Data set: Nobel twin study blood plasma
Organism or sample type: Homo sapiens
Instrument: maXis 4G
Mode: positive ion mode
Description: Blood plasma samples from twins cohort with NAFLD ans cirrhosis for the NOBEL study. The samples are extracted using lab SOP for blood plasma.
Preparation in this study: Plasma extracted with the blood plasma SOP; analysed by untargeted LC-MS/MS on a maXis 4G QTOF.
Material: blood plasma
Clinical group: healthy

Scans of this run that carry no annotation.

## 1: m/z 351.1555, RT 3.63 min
351.1516   1000; 205.0957   410; 163.0823   303; 293.1420   253; 89.0615   243; 206.1083   230; 162.0828   223; 164.0927   190; 291.0293   180; 195.0894   157; 229.1116   153; 179.0539   143; 199.0751   133; 283.0606   120; 106.0209   117; 263.0818   113; 302.9650   110; 188.1008   107; 192.0089   107; 203.0676   107; 313.2041   107; 254.1067   103; 136.0777   100; 170.0848   97; 186.0916   97; 229.9205   97; 349.1227   97; 349.1554   97

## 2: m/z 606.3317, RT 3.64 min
606.3291   1000; 86.0939   308; 531.7842   237; 484.2410   206; 541.2852   206; 110.0755   196; 173.1299   178; 407.2572   173; 475.2404   173; 149.0607   165; 225.1732   163; 362.1980   163; 534.9992   160; 602.0594   155; 437.1592   145; 296.9351   142; 405.6894   137; 509.9188   135; 274.1246   125; 189.0837   117; 350.9450   117; 509.9628   117; 331.1201   115; 518.7625   115; 527.2914   115; 213.0896   107; 400.4897   107; 514.2498   107

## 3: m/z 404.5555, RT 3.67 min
86.0957   1000; 130.0680   229; 132.1038   222; 270.0485   177; 313.1098   163; 229.1229   157; 297.1718   157; 127.0336   150; 189.0993   150; 322.8293   150; 182.9936   144; 298.9685   141; 322.9951   134; 395.4192   131; 167.0231   127; 162.9650   118; 361.8488   118; 160.1011   114; 281.0385   114; 189.0200   111; 122.0706   108; 132.0836   108; 203.0834   108; 185.0779   105; 329.1988   105; 156.0390   101; 222.8769   101; 298.0302   101

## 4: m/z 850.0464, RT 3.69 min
808.0034   1000; 809.0001   295; 675.9815   165; 549.4555   163; 247.9338   161; 655.9902   147; 810.0234   121; 650.4432   112; 673.3096   96; 246.8628   94; 583.9630   94; 705.2633   91; 151.0390   87; 363.0962   87; 642.0739   87; 226.9145   85; 375.0868   85; 502.2188   85; 695.9817   83; 503.9863   80; 635.9708   80; 644.9409   80; 658.8718   80; 797.3167   80; 84.0746   78; 334.9948   78; 377.0307   78; 185.9553   76

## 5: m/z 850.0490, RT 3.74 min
808.0045   1000; 809.0013   267; 401.0495   208; 136.0750   200; 662.2135   188; 782.5670   188; 568.5575   180; 682.2179   180; 510.8965   169; 226.1163   165; 482.9038   165; 699.5135   165; 793.8710   165; 694.0106   161; 695.9861   157; 704.5530   157; 738.4188   153; 162.9462   145; 350.7647   145; 426.9839   141; 445.1876   141; 640.8656   137; 673.1240   137; 227.9241   129; 257.9538   129; 262.9935   129; 285.0226   129; 361.6678   129

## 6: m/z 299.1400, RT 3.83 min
299.1409   1000; 183.1554   113; 255.1183   112; 118.0844   108; 283.1077   90; 240.1192   89; 256.0956   81; 225.1117   80; 227.1188   78; 271.1472   76; 256.1289   71; 239.1229   70; 240.0963   69; 255.1603   68; 284.1290   65; 182.0883   64; 222.0894   64; 147.1216   58; 218.0329   57; 211.0869   54; 205.0168   51; 226.1121   49; 115.0387   48; 167.9806   48; 100.9924   46; 225.0730   44; 241.0848   43; 259.0566   43

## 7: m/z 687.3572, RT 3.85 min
687.3626   1000; 159.0939   188; 333.1869   181; 554.5311   181; 622.3100   181; 328.1284   166; 569.2958   166; 606.2803   166; 132.0859   162; 478.2359   159; 313.1988   151; 290.8808   148; 432.7148   148; 477.0804   148; 553.1803   148; 248.8165   140; 349.0088   140; 678.3691   140; 591.9589   136; 346.1835   133; 347.0843   133; 456.8698   129; 518.8499   129; 547.7820   129; 627.8231   129; 656.1095   129; 224.1400   125; 363.0282   125

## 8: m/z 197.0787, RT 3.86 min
197.0813   1000; 135.0821   180; 119.0000   113; 156.9819   111; 145.0269   103; 137.0281   93; 115.0077   57; 154.9252   57; 80.9466   54

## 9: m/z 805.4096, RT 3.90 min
805.4160   1000; 159.0916   462; 130.0645   223; 216.1028   208; 170.0650   157; 288.1402   151; 271.1130   146; 403.1617   133; 155.1170   124; 331.1977   115; 561.2321   115; 131.0597   111; 160.0937   111; 385.1522   111; 131.0792   102; 132.0762   102; 243.1060   102; 656.2921   102; 674.3199   100; 675.3117   100; 170.1005   99; 313.1920   97; 474.2007   92; 313.2351   89; 316.1314   89; 228.0981   81; 446.7634   81; 299.1003   75

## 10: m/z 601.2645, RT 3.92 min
255.1118   1000; 601.2695   946; 301.1203   493; 299.1389   333; 301.1572   313; 225.1018   275; 285.1230   266; 302.1192   154; 300.1462   149; 286.1312   142; 226.1036   127; 351.1416   107; 212.1001   101; 302.1578   92; 283.1080   86; 227.1187   82; 287.1273   82; 241.1301   78; 256.1136   70; 267.1094   70; 211.0918   69; 158.1022   63; 411.1615   62; 271.1503   58; 297.7267   58; 539.2079   58; 169.1055   56; 213.1014   55

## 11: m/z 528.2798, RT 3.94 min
86.0964   1000; 132.1010   799; 251.1484   380; 245.1855   317; 234.1288   255; 133.1040   225; 453.7272   222; 173.1270   188; 201.1304   177; 462.7258   175; 332.2217   158; 448.7534   151; 519.2837   140; 437.2361   136; 410.8585   134; 253.1559   132; 454.2288   132; 505.2926   125; 365.2805   121; 454.7244   119; 306.1257   110; 397.6920   104; 223.1529   102; 224.1143   99; 324.1424   97; 417.6745   95; 166.0662   93; 255.2140   89

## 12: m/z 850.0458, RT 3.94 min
807.9946   1000; 850.0474   200; 714.7094   114; 419.0202   112; 793.1976   108; 299.9272   104; 388.4574   102; 808.9879   102; 346.9669   98; 605.1157   98; 675.9804   96; 135.1159   92; 401.1647   84; 666.2583   82; 679.9581   80; 844.1993   80; 422.0062   78; 390.7740   76; 646.4394   76; 694.9153   76; 759.9268   76; 559.0037   74; 297.1175   72; 344.0493   72; 359.0572   72; 697.2932   72; 741.7781   72; 670.9900   70

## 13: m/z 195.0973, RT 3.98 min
135.0436   1000; 138.0673   663; 191.0465   587; 107.0498   522; 81.0666   489; 142.9997   446; 154.9907   435; 151.0727   402; 137.1024   391; 79.0518   380; 95.0876   380; 134.9630   359; 111.0815   348; 131.0839   337; 126.1019   315; 180.0729   283; 148.0245   217; 118.9463   141

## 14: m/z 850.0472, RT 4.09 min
808.0011   1000; 471.1802   156; 809.0081   135; 236.9666   104; 579.5082   104; 675.9929   95; 226.0793   90; 182.0979   88; 245.9342   84; 657.5405   84; 255.2289   81; 571.3233   77; 734.8836   77; 396.9717   75; 772.5485   75; 173.9931   73; 524.0793   73; 223.0993   70; 324.1016   70; 489.7761   70; 517.1627   70; 676.9985   68; 785.0485   68; 209.0766   66; 355.1249   64; 819.2813   64; 238.0435   62; 247.9315   62

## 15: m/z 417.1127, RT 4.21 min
246.0449   1000; 264.0554   912; 417.1097   847; 228.0309   554; 230.0298   177; 304.1165   133; 324.6541   127; 160.1224   121; 86.0953   115; 247.0444   115; 143.0721   112; 297.9623   112; 380.1971   112; 331.2145   109; 229.0316   106; 89.9563   103; 166.0439   103; 184.0084   100; 353.0175   100; 415.1914   97; 147.1151   94; 165.0630   94; 195.0968   94; 245.0540   94; 358.0414   94; 358.1701   94; 404.3119   91; 197.0446   89

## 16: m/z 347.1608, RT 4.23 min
215.1158   1000; 301.1548   173; 216.1243   164; 315.1321   134; 200.0954   110; 227.1176   110; 209.1171   91; 246.0419   75; 269.1263   72; 267.1169   71; 270.0211   71; 84.0836   66; 226.1050   65; 228.0316   64; 188.1265   61; 284.1080   54; 131.0669   51; 210.9537   51; 206.1160   50; 232.0310   50; 113.9972   49; 325.1454   49; 185.1082   48; 217.0987   48; 187.1196   47; 203.1168   47; 286.0847   47; 85.0990   45

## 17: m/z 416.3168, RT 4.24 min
416.3170   1000; 299.1390   575; 271.1412   53; 225.1033   51; 226.1102   44; 300.1467   42; 240.0780   40; 195.0918   36; 399.0941   31; 384.0460   30; 209.0521   29; 312.1146   29; 414.0711   29; 191.1458   27; 344.2943   27; 264.0551   27; 264.1368   27; 297.1222   27; 177.1493   26; 211.1209   26; 254.1461   26; 406.1510   26; 84.0804   25; 227.9487   25; 239.1697   25; 269.0801   25; 343.8076   25; 186.0228   24

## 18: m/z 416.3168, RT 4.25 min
416.3152   1000; 299.1392   930; 300.1435   181; 271.1455   62; 211.1244   59; 212.1297   42

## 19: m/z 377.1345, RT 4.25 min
377.1308   1000; 206.1042   516; 217.1026   413; 299.1071   339; 214.0849   209; 133.9737   205; 162.0755   201; 136.0735   197; 375.2162   197; 317.1111   189; 167.0348   185; 223.1199   181; 315.1550   173; 336.9393   173; 359.1311   161; 317.1695   157; 154.9326   154; 155.9703   154; 240.9460   154; 163.0887   150; 107.0476   146; 198.0889   146; 230.1117   146; 281.0665   146; 85.0632   138; 156.9825   138; 186.9926   138; 122.0603   134

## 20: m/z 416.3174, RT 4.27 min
299.1385   1000; 416.3167   693; 300.1406   135; 271.1437   75; 257.1266   60; 211.1284   43

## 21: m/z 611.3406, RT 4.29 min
184.0721   1000; 593.3368   331; 468.2462   325; 469.2485   308; 344.1703   214; 526.7164   172; 611.3434   169; 479.2155   166; 173.1313   159; 403.9704   156; 393.1596   143; 590.3018   143; 156.0302   136; 609.3444   136; 361.6671   130; 283.1478   127; 452.8169   127; 505.0718   123; 599.1948   120; 255.1119   117; 343.1725   117; 143.0526   114; 526.1703   114; 197.1207   110; 345.1746   110; 433.1343   110; 255.2163   107; 274.9779   107

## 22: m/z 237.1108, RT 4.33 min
237.1122   1000; 191.1158   185; 149.9718   170; 178.0910   163; 172.9962   144; 177.0889   144; 197.0833   137; 159.0520   133; 137.0716   122; 166.9457   122; 92.0499   119; 171.0274   119; 178.0345   119; 130.0775   115; 140.9933   111; 167.0059   107; 212.9638   107; 84.9592   104; 144.9583   104; 153.9569   100; 149.0728   96; 181.0856   96; 194.9854   96; 227.0959   96; 153.0191   85; 179.0894   78; 161.0085   67

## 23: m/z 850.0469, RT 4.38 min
808.0018   1000; 808.9973   166; 610.0583   112; 217.0856   106; 727.9764   99; 626.3439   87; 159.0344   85; 420.9130   83; 725.8928   83; 576.5435   81; 675.9849   81; 163.0596   79; 468.0631   79; 739.9983   79; 341.9131   77; 359.9397   77; 470.8828   77; 179.0953   72; 636.0199   70; 205.9306   68; 247.9358   68; 391.2442   68; 759.2578   68; 509.4700   66; 695.9690   66; 460.8842   64; 682.0695   64; 692.8680   64

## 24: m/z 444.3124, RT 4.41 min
444.3116   1000; 299.1382   655; 300.1442   162; 239.1108   63; 145.0592   52; 211.1232   52; 271.1464   48; 257.1352   44; 225.1038   42; 298.7783   37; 431.2045   35; 283.1145   35; 301.1469   35; 197.1064   31; 207.0659   30; 231.0901   30; 272.1140   29; 296.9415   29; 298.9785   29; 184.0753   28; 131.0862   27; 432.7898   27; 328.1180   27

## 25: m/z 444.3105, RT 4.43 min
444.3144   1000; 299.1386   162; 277.1058   66; 370.2706   54; 213.1383   42; 387.3232   42; 133.1007   41; 324.9734   38; 251.2198   38; 363.2030   35; 236.0690   34; 185.0830   34; 296.1907   33; 139.0079   31; 253.2652   31; 327.1094   31; 209.0849   30; 227.0898   30; 277.9500   30; 150.1270   30; 331.1281   30; 346.1338   29; 410.1599   29; 141.0718   28; 271.1103   27; 299.0482   27; 326.0549   27; 366.1554   27

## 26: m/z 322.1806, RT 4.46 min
141.0697   1000; 322.1814   193; 142.0731   134; 115.0533   43

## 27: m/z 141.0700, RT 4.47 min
141.0707   1000; 97.0302   151; 78.9994   139; 113.9655   120; 80.9472   104; 84.9629   91; 131.9721   76; 131.9976   41; 110.9717   35

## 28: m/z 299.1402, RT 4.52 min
299.1364   1000; 255.1195   317; 225.1066   270; 85.0260   254; 283.1072   187; 241.1008   168; 123.0441   162; 251.0918   152; 194.0972   149; 210.0893   146; 226.0220   140; 183.0989   136; 198.1162   133; 267.1191   133; 99.1199   130; 143.0120   130; 118.0788   127; 240.1360   127; 185.1362   124; 239.1277   124; 213.0996   121; 237.1410   121; 174.8857   117; 241.1381   117; 158.0191   114; 192.9096   111; 229.0923   111; 265.1010   108

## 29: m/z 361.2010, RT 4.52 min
361.2000   1000; 163.1112   223; 161.0951   200; 172.9596   180; 266.1643   164; 303.1008   154; 84.0808   144; 265.0839   144; 299.1584   141; 165.0913   138; 251.1639   138; 300.2361   138; 113.0838   134; 321.0540   131; 189.1259   128; 257.1742   125; 136.9224   118; 241.1561   118; 297.1915   118; 171.0815   115; 213.0803   111; 285.1263   111; 195.0120   108; 203.1473   108; 244.0138   108; 255.1128   108; 114.9507   105; 173.0947   105

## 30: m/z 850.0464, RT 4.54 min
807.9998   1000; 808.9847   542; 631.7403   278; 317.3648   269; 807.9386   259; 809.0308   222; 299.9334   213; 725.0403   213; 396.8224   204; 634.9779   199; 121.1050   194; 473.1613   194; 238.9514   190; 383.1106   190; 687.2099   185; 716.1049   185; 307.0879   176; 368.9879   176; 502.2323   176; 297.9352   171; 397.2053   171; 319.9264   162; 331.1383   162; 441.9879   162; 709.8758   162; 185.1349   157; 613.2912   157; 245.9341   153
